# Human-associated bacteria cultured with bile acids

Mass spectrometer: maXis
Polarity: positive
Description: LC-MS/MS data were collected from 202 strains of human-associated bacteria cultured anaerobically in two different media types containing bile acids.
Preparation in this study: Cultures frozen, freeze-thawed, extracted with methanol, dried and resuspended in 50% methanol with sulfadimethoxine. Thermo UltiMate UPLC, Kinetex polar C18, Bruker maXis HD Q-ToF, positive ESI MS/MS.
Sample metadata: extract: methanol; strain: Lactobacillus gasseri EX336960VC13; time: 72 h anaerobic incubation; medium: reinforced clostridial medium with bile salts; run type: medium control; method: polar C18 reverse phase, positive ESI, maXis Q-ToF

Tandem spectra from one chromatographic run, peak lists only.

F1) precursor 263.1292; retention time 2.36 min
86.077 (100)
129.086 (53)
84.061 (43)
120.063 (39)
244.156 (34)
110.052 (27)
130.072 (22)
84.026 (21)
147.096 (21)
136.058 (17)
104.037 (14)
91.034 (12)
130.050 (12)
157.117 (12)
263.126 (11)
150.041 (10)
98.042 (10)
171.065 (9)
82.046 (9)
175.074 (9)
175.105 (8)
185.087 (8)

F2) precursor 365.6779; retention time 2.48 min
129.086 (100)
86.077 (99)
167.069 (71)
244.158 (64)
84.061 (58)
136.060 (46)
110.055 (37)
120.064 (36)
171.099 (26)
315.175 (21)
216.117 (20)
221.119 (19)
217.118 (19)
130.070 (18)
155.068 (18)
239.142 (18)
364.161 (18)
159.063 (18)
84.026 (17)
226.144 (17)
207.097 (17)
116.054 (16)

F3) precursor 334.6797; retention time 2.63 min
201.112 (100)
229.144 (63)
212.092 (50)
86.077 (37)
167.068 (27)
156.088 (25)
184.095 (25)
141.089 (17)
195.067 (14)
309.138 (12)
202.115 (10)
183.138 (9)
125.055 (8)
326.166 (7)
88.020 (6)
230.147 (6)
263.132 (6)
166.075 (6)
183.100 (5)
98.007 (5)
239.129 (4)
133.044 (4)

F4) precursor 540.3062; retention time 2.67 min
215.128 (100)
200.128 (69)
86.077 (19)
183.100 (14)
228.124 (13)
216.132 (12)
537.300 (12)
155.103 (12)
308.189 (11)
316.180 (9)
391.227 (9)
211.133 (8)
141.086 (7)
409.239 (7)
264.115 (6)
309.195 (6)
201.131 (6)
230.102 (5)
183.137 (5)
454.228 (5)
502.255 (5)
520.277 (5)

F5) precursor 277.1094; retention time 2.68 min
120.064 (100)
84.025 (19)
136.059 (18)
107.032 (12)
86.077 (10)
166.073 (9)
121.068 (7)
103.037 (5)
91.035 (4)
131.034 (3)
186.078 (3)
204.125 (2)
93.051 (2)
231.101 (2)
119.032 (2)
121.046 (2)
110.055 (2)

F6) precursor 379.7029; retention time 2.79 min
217.122 (100)
245.119 (69)
227.092 (51)
344.176 (44)
143.103 (37)
268.157 (34)
118.069 (34)
171.100 (31)
120.064 (27)
199.097 (26)
102.037 (26)
229.107 (25)
183.099 (17)
169.082 (16)
218.126 (14)
185.152 (12)
326.164 (12)
197.116 (10)
84.026 (9)
246.121 (8)
316.159 (8)
86.077 (8)

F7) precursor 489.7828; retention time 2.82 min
229.144 (100)
340.157 (65)
326.200 (60)
173.116 (48)
226.110 (39)
453.242 (34)
86.077 (27)
341.155 (15)
201.111 (14)
230.148 (13)
327.203 (13)
425.247 (11)
312.161 (10)
243.128 (10)
263.127 (8)
174.120 (7)
408.221 (7)
437.214 (7)
229.093 (6)
227.110 (6)
426.245 (6)
213.116 (6)

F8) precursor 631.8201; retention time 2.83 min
230.104 (100)
233.119 (31)
261.114 (29)
376.183 (21)
365.214 (17)
337.219 (16)
371.155 (12)
231.106 (11)
399.199 (11)
213.075 (10)
609.341 (9)
183.136 (9)
133.045 (8)
261.152 (8)
229.144 (7)
120.065 (7)
86.076 (7)
116.054 (6)
341.143 (6)
343.158 (6)
353.143 (6)
338.222 (6)

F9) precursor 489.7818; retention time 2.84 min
229.145 (100)
326.200 (84)
340.155 (62)
453.243 (49)
226.109 (46)
173.116 (43)
86.077 (24)
327.206 (21)
230.146 (19)
201.114 (18)
341.157 (17)
425.247 (16)
243.102 (16)
227.110 (14)
217.121 (10)
245.122 (9)
263.128 (9)
312.160 (9)
454.236 (8)
87.037 (8)
198.108 (8)
120.064 (7)

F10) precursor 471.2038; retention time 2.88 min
229.144 (100)
120.065 (36)
171.064 (27)
86.078 (25)
217.070 (21)
212.091 (20)
129.051 (19)
189.074 (18)
382.127 (17)
116.053 (17)
230.147 (16)
185.082 (12)
173.040 (11)
157.085 (10)
167.069 (9)
263.130 (9)
84.027 (9)
309.134 (9)
343.193 (9)
364.109 (9)
383.133 (9)
197.117 (8)

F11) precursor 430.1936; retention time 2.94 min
380.658 (100)
430.193 (49)
310.152 (32)
381.161 (31)
381.659 (17)
316.131 (14)
199.169 (10)
365.672 (10)
407.192 (9)
287.144 (8)
86.078 (5)
143.103 (5)
424.191 (5)
255.109 (5)
188.057 (5)
342.131 (4)
393.111 (4)
84.063 (4)
330.135 (4)
301.149 (4)
423.185 (3)
213.077 (3)

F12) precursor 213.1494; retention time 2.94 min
140.128 (100)
86.077 (34)
185.152 (18)
84.063 (17)
211.135 (12)
213.151 (9)
90.885 (8)
138.113 (7)
97.046 (7)
114.075 (7)
156.048 (6)
98.043 (6)
154.057 (6)
84.939 (6)
185.064 (6)
127.074 (6)
165.120 (5)
110.027 (5)
151.011 (5)
183.143 (5)
145.885 (5)
115.080 (5)

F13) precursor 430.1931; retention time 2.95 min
380.655 (100)
381.159 (71)
430.190 (63)
310.154 (46)
86.078 (26)
287.150 (19)
316.133 (19)
423.192 (14)
296.153 (13)
330.142 (10)
372.153 (10)
382.159 (9)
365.669 (9)
230.128 (8)
129.085 (8)
407.153 (8)
366.172 (8)
256.129 (8)
311.132 (7)
319.139 (7)
409.162 (7)
84.025 (7)

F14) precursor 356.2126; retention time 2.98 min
86.076 (100)
120.065 (47)
172.101 (29)
157.073 (23)
197.119 (23)
157.099 (19)
199.112 (18)
141.094 (18)
198.119 (17)
257.075 (16)
346.672 (16)
199.173 (14)
184.072 (14)
251.115 (14)
217.080 (13)
249.132 (13)
217.125 (13)
251.073 (13)
84.027 (12)
144.001 (12)
169.016 (12)
277.129 (12)

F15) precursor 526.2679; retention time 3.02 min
229.143 (100)
245.122 (27)
341.146 (25)
313.148 (25)
343.157 (19)
217.122 (17)
399.197 (16)
127.069 (16)
171.134 (16)
136.065 (16)
129.085 (15)
155.068 (15)
120.064 (14)
371.156 (13)
425.210 (13)
361.171 (12)
86.078 (12)
216.112 (12)
180.088 (11)
383.227 (11)
234.123 (11)
199.135 (10)

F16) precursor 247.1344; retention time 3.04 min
120.064 (100)
174.115 (49)
113.019 (20)
156.074 (15)
121.067 (13)
105.051 (11)
175.119 (11)
91.035 (11)
84.942 (8)
197.117 (7)
172.098 (7)
154.060 (6)
119.057 (6)
118.051 (6)
85.021 (6)
95.035 (5)
144.060 (5)
103.036 (5)
181.068 (5)
138.992 (5)
158.979 (5)
141.094 (5)

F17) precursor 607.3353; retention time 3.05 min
230.103 (100)
337.215 (33)
213.075 (27)
136.059 (26)
231.107 (18)
86.078 (16)
365.212 (15)
183.137 (12)
213.150 (12)
399.195 (11)
217.119 (9)
252.128 (8)
185.153 (7)
129.086 (7)
133.050 (7)
197.114 (7)
120.066 (7)
171.098 (6)
594.329 (6)
343.189 (6)
473.276 (6)
528.241 (5)

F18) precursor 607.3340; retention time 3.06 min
230.103 (100)
337.216 (20)
365.212 (19)
213.076 (14)
213.148 (13)
185.152 (12)
231.104 (10)
136.060 (10)
133.045 (9)
183.136 (9)
245.121 (8)
217.122 (7)
155.067 (7)
338.222 (6)
86.077 (5)
110.054 (5)
594.327 (5)
252.127 (5)
577.368 (4)
240.159 (4)
120.064 (4)
595.330 (4)

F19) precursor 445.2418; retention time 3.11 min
136.060 (100)
229.145 (78)
235.135 (47)
217.123 (38)
383.224 (36)
155.067 (34)
399.198 (30)
245.119 (27)
286.169 (25)
230.148 (16)
263.130 (15)
86.077 (11)
137.063 (10)
400.201 (9)
127.072 (9)
246.126 (9)
384.228 (9)
236.137 (9)
120.064 (7)
218.128 (7)
264.132 (6)
252.127 (5)

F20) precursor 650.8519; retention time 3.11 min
230.104 (100)
300.184 (37)
201.112 (33)
365.213 (31)
231.107 (23)
337.218 (22)
594.322 (21)
173.115 (20)
213.076 (13)
155.067 (11)
133.045 (10)
609.336 (10)
244.119 (10)
217.123 (10)
183.136 (9)
245.122 (7)
399.201 (7)
366.215 (7)
610.345 (6)
463.253 (6)
86.079 (6)
581.338 (5)

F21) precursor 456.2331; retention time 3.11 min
136.060 (100)
235.133 (18)
439.195 (10)
405.211 (7)
137.066 (6)
217.123 (5)
229.103 (5)
120.064 (5)
383.221 (5)
91.039 (5)
325.163 (5)
406.205 (5)
393.184 (4)
245.121 (4)
316.157 (3)
236.139 (3)
219.139 (3)
192.090 (3)
118.070 (3)
229.145 (3)
320.155 (3)
279.116 (3)

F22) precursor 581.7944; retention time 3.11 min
581.800 (100)
532.260 (83)
532.761 (47)
433.186 (44)
482.725 (31)
523.751 (28)
535.270 (25)
509.254 (22)
533.263 (22)
116.056 (20)
474.216 (18)
229.143 (17)
535.783 (17)
433.687 (17)
86.076 (16)
483.231 (16)
396.209 (15)
171.138 (15)
410.704 (14)
129.086 (14)
459.732 (14)
523.257 (14)

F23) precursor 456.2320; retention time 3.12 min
136.061 (100)
235.134 (45)
137.066 (12)
120.066 (8)
383.224 (8)
393.183 (8)
229.143 (7)
439.186 (7)
227.090 (6)
405.208 (6)
440.193 (5)
292.121 (4)
217.121 (4)
364.171 (4)
426.937 (4)
293.122 (4)
155.066 (4)
247.136 (3)
325.671 (3)
366.176 (3)
365.213 (3)
439.159 (3)

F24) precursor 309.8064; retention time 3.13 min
136.060 (100)
86.078 (64)
120.062 (22)
264.080 (16)
228.097 (16)
235.126 (11)
272.088 (10)
110.055 (10)
229.126 (10)
147.030 (9)
123.988 (9)
220.903 (9)
84.940 (9)
222.077 (9)
308.081 (8)
263.058 (8)
263.118 (8)
205.055 (8)
241.061 (8)

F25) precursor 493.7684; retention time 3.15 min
116.052 (100)
136.061 (71)
217.126 (56)
235.134 (40)
252.125 (37)
245.117 (36)
399.203 (36)
365.214 (33)
338.219 (29)
155.064 (28)
236.138 (27)
183.133 (25)
268.162 (24)
337.212 (24)
261.113 (23)
86.077 (21)
110.056 (21)
171.133 (21)
211.129 (19)
226.141 (18)
422.133 (17)
339.235 (17)

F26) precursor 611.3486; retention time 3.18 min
245.104 (100)
296.188 (28)
583.322 (27)
246.107 (21)
86.077 (16)
342.177 (13)
120.064 (12)
395.268 (12)
169.120 (12)
367.268 (12)
455.260 (12)
197.116 (11)
227.093 (11)
129.086 (9)
297.195 (9)
101.052 (8)
201.112 (7)
148.046 (7)
555.325 (7)
355.157 (7)
217.121 (6)
84.025 (6)

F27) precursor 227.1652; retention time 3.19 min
86.077 (100)
154.144 (86)
114.073 (36)
199.169 (22)
98.078 (14)
182.140 (10)
181.084 (9)
141.991 (8)
209.055 (8)
142.926 (7)
114.023 (6)
127.035 (6)
186.085 (6)
128.091 (6)
155.044 (6)
200.173 (6)
86.039 (5)
200.047 (5)
167.053 (5)
97.057 (4)
164.129 (4)

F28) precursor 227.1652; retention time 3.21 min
86.077 (100)
154.146 (35)
114.074 (23)
155.150 (14)
199.170 (12)
98.078 (9)
84.059 (7)
227.167 (7)
187.055 (7)
113.016 (7)
81.051 (5)
191.032 (5)
172.953 (5)
128.929 (4)
177.010 (4)
111.039 (4)
183.136 (4)
130.910 (4)
160.894 (4)
100.926 (4)
144.976 (4)
84.943 (3)

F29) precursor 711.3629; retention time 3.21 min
428.210 (100)
86.077 (58)
129.085 (40)
323.166 (33)
86.042 (32)
197.118 (30)
638.372 (29)
244.118 (28)
526.266 (27)
294.176 (27)
698.398 (27)
599.321 (25)
243.128 (23)
331.160 (22)
385.698 (22)
213.079 (22)
171.063 (21)
429.205 (21)
225.095 (21)
652.314 (20)
673.349 (20)
278.137 (19)

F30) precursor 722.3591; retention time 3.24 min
86.077 (100)
120.065 (32)
143.064 (21)
84.061 (19)
183.138 (19)
245.111 (16)
171.062 (16)
451.191 (16)
453.693 (16)
339.160 (15)
342.159 (15)
660.863 (15)
127.069 (13)
204.096 (13)
230.101 (13)
110.052 (13)
129.089 (12)
132.049 (11)
439.138 (11)
530.787 (11)
646.347 (11)
530.640 (11)

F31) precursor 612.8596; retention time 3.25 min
199.133 (100)
245.102 (99)
583.322 (76)
227.093 (58)
171.138 (47)
344.173 (44)
197.115 (33)
296.190 (30)
86.077 (26)
342.177 (26)
455.260 (25)
584.331 (24)
136.058 (23)
567.335 (21)
209.084 (19)
247.127 (19)
229.144 (19)
169.123 (18)
486.279 (17)
155.066 (16)
492.314 (16)
86.040 (15)

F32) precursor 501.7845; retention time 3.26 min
229.143 (100)
217.124 (41)
185.151 (35)
136.060 (33)
86.077 (27)
155.070 (24)
213.150 (24)
383.223 (24)
245.121 (22)
286.164 (20)
399.195 (19)
384.229 (14)
388.183 (12)
183.134 (11)
156.067 (10)
302.140 (9)
233.118 (9)
270.140 (8)
342.166 (8)
235.130 (7)
114.037 (7)
263.134 (7)

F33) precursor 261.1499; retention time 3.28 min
120.064 (100)
114.074 (19)
188.130 (18)
216.130 (9)
113.018 (9)
105.053 (7)
121.067 (7)
170.090 (6)
86.079 (5)
103.038 (5)
233.154 (5)
117.051 (4)
111.064 (4)
114.023 (4)
148.060 (4)
91.034 (3)
104.039 (3)
132.041 (3)
158.960 (3)
79.033 (3)
244.990 (3)
198.114 (3)

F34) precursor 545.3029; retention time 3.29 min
201.111 (100)
173.117 (66)
229.145 (55)
383.226 (51)
217.123 (27)
286.167 (25)
155.069 (25)
300.185 (21)
233.117 (16)
86.078 (15)
116.053 (14)
418.237 (14)
435.245 (12)
121.064 (11)
157.120 (10)
301.185 (10)
245.115 (10)
372.876 (10)
278.042 (10)
285.142 (10)
301.146 (10)
105.037 (9)

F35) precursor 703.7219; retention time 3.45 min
200.127 (100)
230.108 (31)
633.667 (24)
245.098 (21)
425.213 (21)
229.095 (19)
171.105 (16)
228.125 (15)
655.881 (15)
266.142 (14)
110.054 (14)
102.035 (13)
310.206 (13)
391.319 (13)
330.173 (13)
383.229 (13)
400.220 (13)
201.138 (12)
670.389 (12)
674.742 (12)
676.332 (12)
452.719 (12)

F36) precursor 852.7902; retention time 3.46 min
245.103 (100)
86.077 (68)
784.087 (57)
783.747 (54)
453.235 (48)
201.115 (45)
340.154 (44)
226.112 (40)
784.408 (40)
436.211 (40)
425.240 (36)
246.107 (31)
529.280 (25)
636.344 (25)
849.422 (24)
638.355 (23)
173.120 (22)
120.068 (22)
136.051 (21)
355.155 (21)
426.213 (20)
605.312 (20)

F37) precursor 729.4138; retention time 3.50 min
200.128 (100)
344.172 (65)
583.312 (58)
86.075 (43)
228.126 (38)
120.065 (37)
227.092 (33)
638.368 (30)
584.330 (29)
682.391 (25)
245.102 (23)
456.262 (23)
346.187 (21)
453.279 (19)
199.095 (19)
247.125 (18)
173.121 (17)
129.084 (17)
229.113 (16)
183.100 (15)
467.271 (15)
595.292 (14)

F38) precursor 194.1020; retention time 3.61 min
135.030 (100)
107.030 (46)
136.033 (18)
194.103 (11)
171.042 (10)
96.024 (9)
102.955 (7)
154.057 (6)
98.039 (6)
162.882 (6)
84.022 (6)
124.096 (5)
124.070 (5)
99.970 (5)
105.024 (5)
110.959 (4)
152.917 (4)

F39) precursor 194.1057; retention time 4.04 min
135.029 (100)
107.032 (87)
136.032 (25)
108.035 (11)
97.084 (6)
98.043 (6)
109.032 (5)
182.038 (5)
90.883 (5)
133.060 (5)
95.009 (5)
174.975 (5)
137.009 (5)
133.952 (4)
139.984 (4)
131.934 (4)
114.953 (3)

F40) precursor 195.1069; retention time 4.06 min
135.029 (100)
107.032 (68)
84.940 (27)
149.093 (11)
137.039 (8)
160.045 (8)
174.957 (8)
96.920 (7)
118.026 (7)
160.913 (7)
131.931 (7)
98.984 (7)
110.078 (6)
151.006 (6)
136.033 (5)
100.058 (5)
114.899 (5)
108.036 (5)
158.979 (4)
98.040 (4)
154.076 (4)

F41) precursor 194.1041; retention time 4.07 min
135.029 (100)
107.033 (61)
80.972 (12)
77.021 (10)
181.006 (9)
171.040 (7)
107.993 (6)
134.049 (6)
178.911 (6)
105.051 (5)
140.930 (5)
136.989 (5)
110.013 (5)
186.859 (5)
163.098 (5)
167.052 (4)
152.963 (4)
176.926 (4)
122.067 (4)
134.927 (4)

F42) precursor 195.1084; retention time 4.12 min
135.030 (100)
107.032 (50)
136.028 (11)
98.964 (10)
137.032 (8)
126.025 (8)
151.069 (7)
109.025 (7)
150.101 (7)
117.920 (6)
108.037 (6)
154.924 (5)
114.898 (4)
124.095 (4)

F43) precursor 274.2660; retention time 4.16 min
274.266 (100)
106.069 (22)
88.056 (18)
256.252 (14)
102.074 (9)
230.236 (3)
158.913 (3)
99.967 (2)
85.081 (2)
257.254 (2)
179.928 (2)
197.929 (2)
177.882 (2)
232.114 (2)
120.035 (2)
84.940 (2)
113.052 (2)
205.084 (2)
122.054 (2)
193.022 (2)
171.033 (1)
212.228 (1)

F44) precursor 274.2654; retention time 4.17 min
274.266 (100)
88.057 (20)
256.254 (15)
106.069 (10)
102.073 (7)
230.238 (3)
257.259 (2)
212.232 (2)

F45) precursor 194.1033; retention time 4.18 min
135.029 (100)
107.032 (57)
194.104 (14)
120.063 (13)
90.026 (8)
169.115 (6)
131.990 (6)
119.943 (6)
98.044 (6)
91.032 (5)
186.908 (5)
141.955 (5)
170.921 (5)

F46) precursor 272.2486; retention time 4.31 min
254.237 (100)
272.252 (32)
256.255 (26)
106.070 (25)
88.059 (24)
100.056 (17)
255.242 (16)
197.928 (12)
102.070 (10)
160.908 (10)
171.861 (8)
179.003 (8)
204.913 (7)
210.940 (7)
95.066 (7)
236.267 (7)
98.959 (6)
120.061 (6)
230.167 (6)
178.874 (6)
86.041 (6)
230.236 (6)

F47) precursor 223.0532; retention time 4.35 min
209.000 (100)
207.023 (67)
176.967 (33)
190.992 (30)
168.073 (26)
177.015 (22)
170.020 (19)
136.913 (19)
211.000 (18)
198.955 (17)
208.023 (17)
190.885 (16)
138.098 (16)
183.038 (15)
221.180 (14)
180.220 (14)
188.997 (14)
91.036 (13)
140.944 (13)
161.953 (13)
200.963 (11)

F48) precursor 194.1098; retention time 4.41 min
135.028 (100)
107.031 (83)
130.017 (15)
84.941 (14)
127.988 (13)
136.031 (12)
183.903 (10)
132.912 (10)
92.039 (9)
108.040 (9)
147.070 (8)
95.936 (8)
127.952 (8)
82.044 (7)
160.907 (7)
84.064 (6)
114.902 (6)
113.925 (6)
158.912 (6)
154.985 (6)
150.067 (6)

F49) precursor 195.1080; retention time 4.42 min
135.029 (100)
107.032 (72)
98.042 (17)
91.036 (10)
109.059 (8)
139.065 (6)
84.941 (6)
184.097 (6)
124.042 (6)
158.913 (5)
108.033 (5)
111.063 (4)
136.030 (4)
85.925 (4)
121.088 (4)
94.048 (4)

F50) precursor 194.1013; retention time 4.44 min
135.028 (100)
107.032 (86)
84.944 (12)
133.086 (10)
98.042 (9)
96.918 (6)
105.955 (6)
121.070 (6)
149.056 (6)
116.912 (6)
110.894 (5)
122.060 (5)
158.917 (5)
116.947 (5)
119.069 (5)
153.123 (5)

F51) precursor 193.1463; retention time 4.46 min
135.029 (100)
107.029 (51)
98.042 (21)
79.034 (9)
180.916 (9)
97.973 (8)
178.918 (7)
84.915 (7)
108.035 (7)
114.901 (6)
140.993 (6)
150.897 (6)
158.917 (6)
134.902 (5)

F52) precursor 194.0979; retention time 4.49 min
135.028 (100)
107.030 (41)
85.928 (11)
145.962 (8)
135.079 (8)
79.033 (7)
112.963 (7)
84.940 (7)
109.004 (7)
152.056 (7)
124.096 (6)
105.052 (6)
100.918 (4)

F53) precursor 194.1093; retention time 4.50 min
135.030 (100)
107.031 (81)
108.033 (11)
99.068 (10)
168.932 (7)
107.957 (7)
91.035 (6)
110.957 (6)
136.032 (6)
141.124 (6)
108.066 (6)
150.964 (6)
77.019 (5)
96.919 (5)
122.083 (5)
175.089 (4)
136.863 (4)
98.039 (4)

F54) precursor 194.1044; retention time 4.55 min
135.029 (100)
107.031 (40)
108.036 (13)
98.043 (10)
121.085 (6)
81.928 (5)
84.938 (5)
135.951 (4)
160.059 (2)

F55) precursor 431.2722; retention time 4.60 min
431.270 (100)
90.959 (10)
429.293 (5)
331.348 (5)
208.007 (5)
359.799 (5)
294.983 (5)
429.259 (4)
393.214 (4)
108.972 (4)
147.102 (4)
288.047 (4)
322.851 (4)
120.061 (3)
248.872 (3)
303.057 (3)
338.050 (3)
158.962 (3)
236.962 (3)
400.864 (3)
182.894 (2)
413.278 (2)

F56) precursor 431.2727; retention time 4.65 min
431.273 (100)
355.258 (10)
429.228 (4)
411.216 (4)
356.261 (4)
393.205 (2)
199.135 (1)
159.103 (1)
412.222 (1)
107.070 (1)
145.086 (1)
213.152 (1)
227.169 (1)
394.211 (1)
245.147 (1)
133.086 (1)
147.103 (1)
357.267 (1)
173.119 (1)
227.132 (1)

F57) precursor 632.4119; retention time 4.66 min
355.258 (100)
356.262 (29)
465.249 (27)
373.268 (22)
447.240 (16)
431.272 (14)
483.260 (6)
374.269 (6)
466.252 (6)
448.244 (4)
428.266 (3)
410.753 (3)
337.248 (3)
357.267 (3)
432.277 (3)
245.143 (2)
159.103 (2)

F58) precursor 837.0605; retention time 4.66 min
431.273 (100)
432.277 (21)
449.284 (6)
373.269 (4)
355.257 (4)
433.279 (2)

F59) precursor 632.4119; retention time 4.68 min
355.257 (100)
356.260 (31)
465.248 (27)
373.268 (21)
431.273 (19)
447.239 (17)
466.256 (9)
374.272 (6)
448.242 (6)
357.263 (5)
483.255 (4)
432.276 (4)
419.261 (4)
245.144 (3)
410.252 (3)
428.264 (3)
449.284 (3)
337.248 (2)
428.762 (2)
319.235 (2)
484.264 (2)

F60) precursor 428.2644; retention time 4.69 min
355.258 (100)
356.260 (23)
373.268 (7)
245.143 (7)
213.153 (5)
411.221 (5)
227.168 (3)
199.135 (3)
337.245 (3)
357.267 (3)
159.102 (3)
147.104 (3)
319.236 (3)
273.176 (2)
393.207 (2)
119.070 (2)

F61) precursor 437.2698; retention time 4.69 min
355.256 (100)
409.180 (37)
434.276 (36)
356.257 (34)
410.182 (24)
427.187 (20)
408.161 (14)
428.192 (13)
426.185 (13)
435.279 (13)
407.163 (12)
407.251 (12)
359.141 (10)
95.036 (10)
199.133 (9)
373.267 (9)
411.182 (9)
429.235 (9)
246.146 (8)
214.161 (8)
187.134 (8)
385.145 (8)

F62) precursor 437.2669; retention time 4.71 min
355.257 (100)
434.276 (67)
428.186 (41)
409.176 (40)
427.193 (34)
213.151 (19)
410.178 (19)
356.258 (15)
105.056 (13)
121.085 (13)
95.073 (12)
328.104 (12)
394.151 (10)
408.198 (9)
361.149 (9)
435.226 (9)
98.964 (9)
354.832 (9)
259.139 (8)
373.154 (8)
139.061 (8)
173.129 (8)

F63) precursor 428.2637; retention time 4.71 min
355.257 (100)
356.260 (30)
373.267 (8)
245.145 (6)
393.210 (4)
357.264 (4)
159.103 (4)
411.219 (4)
199.139 (3)
337.245 (3)
161.118 (3)
213.151 (3)
227.168 (3)
147.100 (3)
247.159 (3)
374.270 (2)
